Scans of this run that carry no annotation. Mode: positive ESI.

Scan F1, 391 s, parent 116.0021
BIG PEAKS: 70.0657
MID-SIZE PEAKS: 56.9655 70.8878
SMALL PEAKS: 58.0657 60.0451 66.9724 74.0241 87.9119 88.0761

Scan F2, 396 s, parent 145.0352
BIG PEAKS: 121.9662 122.0192 145.0350
MID-SIZE PEAKS: 62.9296 78.9977 97.0078
SMALL PEAKS: 60.9870 84.9601 103.9562 104.0090 120.0240 140.0302

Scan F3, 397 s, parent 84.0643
BIG PEAKS: 56.0502
MID-SIZE PEAKS: 70.0648 70.0689

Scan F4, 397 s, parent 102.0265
BIG PEAKS: 56.9655 79.0184
MID-SIZE PEAKS: 70.0130 88.0236

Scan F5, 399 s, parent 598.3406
BIG PEAKS: 84.9601 493.2975 511.3091 529.3193 557.3141 575.3229 598.3458
MID-SIZE PEAKS: 56.9655 102.9704 309.1372 323.1527 327.1478 531.3295 547.3289 552.3375
SMALL PEAKS: 224.2473 333.2719 449.4062 457.9323 475.2879 513.3296 534.3258

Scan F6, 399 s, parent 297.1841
BIG PEAKS: 84.9601 158.9275 176.9381 232.9276 250.9381 255.9439
MID-SIZE PEAKS: 56.9655 102.9708 105.0337 163.0754 186.9222 194.9485 197.0124 199.9540 204.9331 214.9168 222.9432 227.9488 273.9533
SMALL PEAKS: 81.0702 95.0858 125.9865

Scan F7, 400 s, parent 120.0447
BIG PEAKS: 69.9252 102.0916
MID-SIZE PEAKS: 74.0606 74.9187 120.0445

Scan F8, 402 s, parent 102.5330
BIG PEAKS: 56.9655 79.0183
MID-SIZE PEAKS: 70.0130 88.0236

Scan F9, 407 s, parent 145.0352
BIG PEAKS: 121.9662 122.0193
MID-SIZE PEAKS: 62.9297 78.9974 97.0080 103.9555 145.0350
SMALL PEAKS: 60.9871 70.1032 84.9600 104.0086 140.0294

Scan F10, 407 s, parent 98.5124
BIG PEAKS: 56.9654
MID-SIZE PEAKS: 57.0454
SMALL PEAKS: 56.0502 70.0657

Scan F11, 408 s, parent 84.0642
BIG PEAKS: 56.0501 70.0694
MID-SIZE PEAKS: 67.0548

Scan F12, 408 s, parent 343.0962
BIG PEAKS: 56.9654 149.0483 197.0122 253.0742 271.0847 279.0530 297.0638 302.0694
MID-SIZE PEAKS: 105.0337 129.0222 131.0377 147.0329 163.0751 167.0588 172.0641 179.0012 181.0165 215.0225 235.0638 276.0898 315.0752 320.0800

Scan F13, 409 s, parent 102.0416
BIG PEAKS: 56.9655 79.0184
MID-SIZE PEAKS: 70.0132 88.0235

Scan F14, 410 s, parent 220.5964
BIG PEAKS: 56.9655 57.0706 90.9770 197.0121
MID-SIZE PEAKS: 121.0046 129.0220 130.0094 131.0382 144.0207 147.0327 149.0483 153.0257 179.0011 215.0229
SMALL PEAKS: 167.0589 174.9845

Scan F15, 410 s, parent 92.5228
BIG PEAKS: 65.3234 66.0425 70.2614 70.2654 78.6445
MID-SIZE PEAKS: 90.1304

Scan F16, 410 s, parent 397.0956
BIG PEAKS: 91.0546
MID-SIZE PEAKS: 56.9656 197.0106 253.0741 271.0839 279.0535 297.0657 302.0686 397.0945
SMALL PEAKS: 58.9604 131.0061 149.0487 244.8275 268.7496 276.0883 279.2652 307.3502 315.0742 320.0801

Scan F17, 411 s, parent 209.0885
BIG PEAKS: 84.9601
MID-SIZE PEAKS: 56.9654 57.0704 85.9633 102.9704 125.9862 143.9963 145.0000 168.0159
SMALL PEAKS: 109.1007 126.9897 167.0128 185.9682

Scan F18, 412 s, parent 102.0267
BIG PEAKS: 56.9655 79.0184
MID-SIZE PEAKS: 70.0131 88.0236

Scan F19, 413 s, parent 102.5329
BIG PEAKS: 56.9655 79.0183
MID-SIZE PEAKS: 70.0130 88.0235

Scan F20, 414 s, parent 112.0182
BIG PEAKS: 77.0134 89.0023 98.0075
MID-SIZE PEAKS: 56.9655 61.0403 68.0080 84.0814 86.0185 100.0289 112.0178
SMALL PEAKS: 61.0690

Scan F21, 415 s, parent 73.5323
BIG PEAKS: 56.0501
MID-SIZE PEAKS: 57.0341 71.6269

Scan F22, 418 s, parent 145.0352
BIG PEAKS: 62.9297 121.9662 122.0193 145.0351
MID-SIZE PEAKS: 78.9976 97.0077 103.9557
SMALL PEAKS: 60.9872 84.9602 104.0089 140.0296

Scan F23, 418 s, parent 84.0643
BIG PEAKS: 56.0502
MID-SIZE PEAKS: 67.0545 71.8864

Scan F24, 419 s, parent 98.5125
BIG PEAKS: 56.9655
MID-SIZE PEAKS: 57.0453
SMALL PEAKS: 70.0657 71.0496 81.0452

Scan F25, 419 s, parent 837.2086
BIG PEAKS: 837.2076
MID-SIZE PEAKS: 719.1631
SMALL PEAKS: 90.1216 304.7333

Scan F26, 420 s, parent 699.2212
BIG PEAKS: 91.0546 291.0655 309.0752
MID-SIZE PEAKS: 187.0389 215.0331 263.0691
SMALL PEAKS: 70.9421 105.0473 114.9057 129.9311 169.1286 216.0421 351.1782 484.7840 611.6810

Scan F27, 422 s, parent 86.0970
BIG PEAKS: 86.0968
MID-SIZE PEAKS: 58.0659 69.0341 69.0703

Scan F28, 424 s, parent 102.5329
BIG PEAKS: 56.9655 79.0183
MID-SIZE PEAKS: 70.0132 88.0236

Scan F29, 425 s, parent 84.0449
BIG PEAKS: 84.0449
MID-SIZE PEAKS: 56.0502

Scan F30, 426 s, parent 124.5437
BIG PEAKS: 83.0608 107.0607
MID-SIZE PEAKS: 84.0450 84.0561

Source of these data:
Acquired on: Q Exactive Plus
Sample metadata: extract: methanol/dichloromethane/ethyl acetate/acetonitrile 1:1:1:1; material: backyard soil; setting: city: Durham; state: NC; method: C18 reverse phase, positive mode, Q Exactive Plus
Title: Universtiy of Oklahoma USA soils 2019
